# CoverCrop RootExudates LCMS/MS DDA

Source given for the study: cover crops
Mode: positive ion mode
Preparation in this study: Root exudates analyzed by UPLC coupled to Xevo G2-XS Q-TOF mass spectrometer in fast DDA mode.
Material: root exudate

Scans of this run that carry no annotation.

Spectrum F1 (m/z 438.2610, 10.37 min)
m/z,rel_int
398.1939,881
342.2507,513
329.9322,986
297.1541,565
257.2544,736
207.1240,592
160.9987,999
145.1035,734
133.0935,513
119.0968,552

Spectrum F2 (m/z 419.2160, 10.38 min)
m/z,rel_int
404.3330,434
401.2638,565
337.6558,478
329.2234,768
293.1405,999
207.0596,550
204.1194,710
185.0355,434
154.0911,507
123.1165,579

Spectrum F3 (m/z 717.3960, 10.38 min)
m/z,rel_int
675.3719,106
674.3682,999
646.3890,127
577.5078,106
577.3864,207
576.4033,770
576.3756,284
576.0673,134
439.3188,136
431.3331,124

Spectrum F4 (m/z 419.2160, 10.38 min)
m/z,rel_int
402.0221,764
378.2568,940
373.2929,284
337.1823,284
293.1494,607
279.1551,392
153.0921,304
132.1004,999
130.0651,284
82.0665,284

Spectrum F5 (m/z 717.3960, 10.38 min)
m/z,rel_int
674.3626,681
646.3984,231
622.3021,255
617.3624,260
602.3378,236
594.4016,590
577.3880,477
576.3995,999
576.3766,268
468.2973,222

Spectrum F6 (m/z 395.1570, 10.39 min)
m/z,rel_int
354.2527,999
285.0999,433
284.2093,400
254.8913,366
238.2218,366
223.0991,433
207.1380,416
195.1214,649
179.1511,366
136.1293,483

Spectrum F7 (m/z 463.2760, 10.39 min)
m/z,rel_int
445.3379,523
422.2486,342
400.1833,371
396.1895,352
395.1849,656
345.2191,466
337.1647,656
256.1415,999
256.1276,475
195.0770,428

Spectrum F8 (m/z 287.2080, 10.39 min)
m/z,rel_int
273.1511,999
230.0939,439
218.1662,569
204.1435,276
198.1475,317
176.1160,309
175.0795,300
117.0828,309
83.0862,349
69.0734,422

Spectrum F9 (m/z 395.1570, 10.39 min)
m/z,rel_int
377.3010,375
355.2258,500
355.1970,999
309.2034,602
216.0221,318
198.2289,284
194.1611,295
151.0078,534
111.1150,375
83.0833,295

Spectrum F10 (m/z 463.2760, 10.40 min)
m/z,rel_int
423.2528,728
395.1938,999
382.1783,513
381.1180,477
347.2194,572
302.2046,894
256.1510,670
256.1359,989
251.0927,656
186.0954,835

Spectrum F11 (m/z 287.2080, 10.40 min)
m/z,rel_int
273.1578,698
272.1515,256
259.1714,256
258.1316,999
217.1040,243
173.0615,288
172.1724,263
127.0525,429
115.0569,320
83.0861,237

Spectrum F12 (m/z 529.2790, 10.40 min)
m/z,rel_int
511.2591,58
413.4294,69
412.7658,192
407.1667,109
407.1420,999
365.1505,105
321.0467,57
173.1154,71
135.0752,64
133.0848,57
